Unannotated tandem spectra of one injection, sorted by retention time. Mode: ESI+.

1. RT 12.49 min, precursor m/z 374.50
369.202:999 149.022:942 365.134:619 355.070:577 266.994:474 371.094:450 371.216:403 367.181:339 353.228:333 370.198:286 356.074:282 358.257:281 355.263:264 359.156:221

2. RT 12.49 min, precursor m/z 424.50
414.302:999 415.307:451 339.271:369 412.287:239 321.260:197 201.165:114 337.256:112 340.274:93 215.181:88 413.290:82 158.083:79 175.149:73 416.309:72 185.125:65

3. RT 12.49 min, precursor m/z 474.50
414.302:999 412.287:548 415.305:502 472.305:366 466.319:362 432.313:341 430.298:327 450.323:273 339.269:205 448.308:185 467.325:169 337.255:165 433.316:147 413.289:135

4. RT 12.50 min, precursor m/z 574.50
526.229:999 557.241:591 510.260:474 517.239:380 569.283:340 527.240:295 557.381:285 553.276:271 551.233:258 560.273:235 572.240:218 357.279:188 552.242:183 569.507:178

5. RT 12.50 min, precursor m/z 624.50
432.316:999 414.300:855 450.323:795 610.177:707 381.315:572 399.327:570 355.071:536 611.178:517 612.177:456 526.229:336 417.339:322 433.310:320 611.376:278 451.328:262

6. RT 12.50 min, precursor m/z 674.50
667.343:999 664.306:861 299.139:518 665.311:493 668.342:475 429.163:461 526.232:291 651.367:268 669.356:209 666.310:159 488.281:147 669.285:146 430.173:140 529.211:139

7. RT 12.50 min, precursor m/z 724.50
719.229:999 720.223:572 721.213:572 703.199:379 704.241:271 526.237:182 705.306:171 702.259:148 488.281:118 722.210:113 499.109:106 701.224:101 527.237:86 705.210:82

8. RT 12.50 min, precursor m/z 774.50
526.233:999 769.682:971 120.082:910 159.090:771 472.308:695 765.333:694 129.102:677 764.432:651 763.435:633 762.458:631 771.909:631 772.450:615 761.382:609 759.215:609

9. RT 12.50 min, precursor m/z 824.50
526.233:999 129.101:688 159.093:672 808.727:659 120.079:641 818.457:599 488.285:562 86.095:537 732.395:518 814.439:508 822.463:497 822.966:496 504.272:480 815.429:471

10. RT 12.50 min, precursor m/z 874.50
414.303:999 432.311:419 450.330:284 415.300:237 857.464:202 856.466:179 854.349:166 860.352:159 120.081:151 159.093:134 870.474:129 863.969:127 857.966:123 856.659:119

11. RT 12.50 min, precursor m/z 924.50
488.283:999 900.641:432 921.618:420 472.302:352 489.288:314 466.316:256 922.617:243 915.628:242 414.302:232 901.633:193 415.304:183 916.627:160 490.275:124 432.305:123

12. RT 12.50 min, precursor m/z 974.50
504.275:999 526.238:460 969.591:304 505.271:298 488.294:286 970.579:277 953.604:263 954.595:196 972.847:195 527.236:190 542.227:184 510.260:165 971.567:158 969.236:152

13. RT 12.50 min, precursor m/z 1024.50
1013.492:999 1010.458:834 1015.518:719 1013.163:601 1008.113:600 1011.710:565 1007.543:528 1011.168:485 1008.965:484 1007.763:474 1006.643:466 1008.252:465 998.455:456 1017.517:439

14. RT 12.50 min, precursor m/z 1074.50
1062.262:999 1061.928:887 1050.698:738 1061.589:658 1053.960:638 1072.485:631 1064.916:614 1050.304:609 488.277:572 526.239:543 1062.573:543 1055.560:540 1050.987:525 1029.531:505

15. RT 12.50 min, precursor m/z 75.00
59.049:999 69.044:197 70.062:130 53.002:124 61.031:88 53.039:62 55.053:58 72.041:54 60.048:50 51.023:40 53.997:31

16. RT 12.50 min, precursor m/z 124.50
118.087:999 58.066:437 59.051:437 121.030:227 73.065:213 65.039:179 93.060:137 122.092:134 72.081:126 119.089:116 108.084:115 91.058:101 114.095:96 109.009:94

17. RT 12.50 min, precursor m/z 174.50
149.024:999 135.045:641 84.957:509 160.100:509 105.068:479 134.062:441 117.064:438 163.037:391 93.066:378 135.097:369 170.092:368 162.111:359 171.110:337 73.064:325

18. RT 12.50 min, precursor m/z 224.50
149.022:999 205.157:977 217.109:473 161.129:466 159.066:377 197.153:372 179.142:355 69.068:354 219.169:329 95.083:312 220.179:298 145.099:287 208.166:265 165.052:264

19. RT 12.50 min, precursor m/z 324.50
315.137:999 314.243:553 297.135:506 229.098:479 249.187:424 275.103:380 307.142:371 320.297:367 314.148:353 277.213:341 317.115:335 316.268:311 295.229:300 302.136:263

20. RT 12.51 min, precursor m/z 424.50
414.300:999 415.307:401 339.270:322 412.287:202 321.258:185 201.165:107 215.179:104 337.253:83 416.307:77 158.082:77 340.273:72 161.132:71 175.147:70 147.116:50

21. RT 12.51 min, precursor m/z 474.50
414.300:999 412.286:670 472.305:521 415.307:507 430.297:365 466.319:350 432.313:273 337.256:260 413.290:249 339.269:206 450.322:198 448.306:186 467.322:140 321.260:131

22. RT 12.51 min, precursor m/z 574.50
526.236:999 557.241:913 510.262:628 561.302:378 527.241:375 564.221:359 517.250:355 325.259:329 551.287:312 547.313:310 568.218:288 553.246:277 357.282:273 559.300:271

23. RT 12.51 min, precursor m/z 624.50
610.187:999 450.320:958 432.309:861 414.299:853 381.312:745 399.323:712 355.072:642 433.309:551 417.336:514 612.182:464 611.183:452 608.336:377 415.305:323 526.232:303

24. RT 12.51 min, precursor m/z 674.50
667.347:999 664.310:690 299.139:423 665.319:411 668.351:403 429.165:385 526.230:240 651.365:235 669.354:173 666.298:156 491.313:145 529.209:119 475.334:118 657.237:112

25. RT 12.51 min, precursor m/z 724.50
719.231:999 720.236:493 703.214:403 721.223:274 722.230:197 526.233:186 704.247:152 499.115:146 542.223:125 702.258:122 488.283:104 515.098:102 701.377:95 705.226:87

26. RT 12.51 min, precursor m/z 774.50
526.244:999 758.222:929 120.080:875 763.396:760 769.363:687 761.524:681 86.095:675 754.256:659 574.296:639 757.371:634 542.237:619 159.091:617 764.110:614 758.071:611

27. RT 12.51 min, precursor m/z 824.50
120.081:999 526.244:724 129.102:679 159.094:652 807.442:647 86.097:591 772.393:568 488.274:566 809.418:546 807.026:545 504.271:512 813.052:498 808.461:477 810.986:477

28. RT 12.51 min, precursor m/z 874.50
414.302:999 432.313:464 450.321:234 859.484:221 415.306:209 855.459:166 129.103:152 858.074:141 120.081:134 159.092:134 86.097:117 863.455:117 853.443:114 868.007:110

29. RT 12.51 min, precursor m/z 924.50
488.281:999 921.616:496 900.639:440 489.288:317 901.636:279 472.303:276 922.624:258 466.316:249 915.641:237 414.300:234 415.304:159 490.273:130 916.636:127 910.960:115

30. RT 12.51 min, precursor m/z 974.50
504.273:999 505.277:291 953.577:286 526.231:234 969.584:195 972.859:178 971.389:174 972.056:151 951.498:149 954.600:144 963.085:143 488.301:137 971.594:132 970.699:132

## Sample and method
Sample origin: Homo sapiens
MS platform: TripleTOF 5600+
Study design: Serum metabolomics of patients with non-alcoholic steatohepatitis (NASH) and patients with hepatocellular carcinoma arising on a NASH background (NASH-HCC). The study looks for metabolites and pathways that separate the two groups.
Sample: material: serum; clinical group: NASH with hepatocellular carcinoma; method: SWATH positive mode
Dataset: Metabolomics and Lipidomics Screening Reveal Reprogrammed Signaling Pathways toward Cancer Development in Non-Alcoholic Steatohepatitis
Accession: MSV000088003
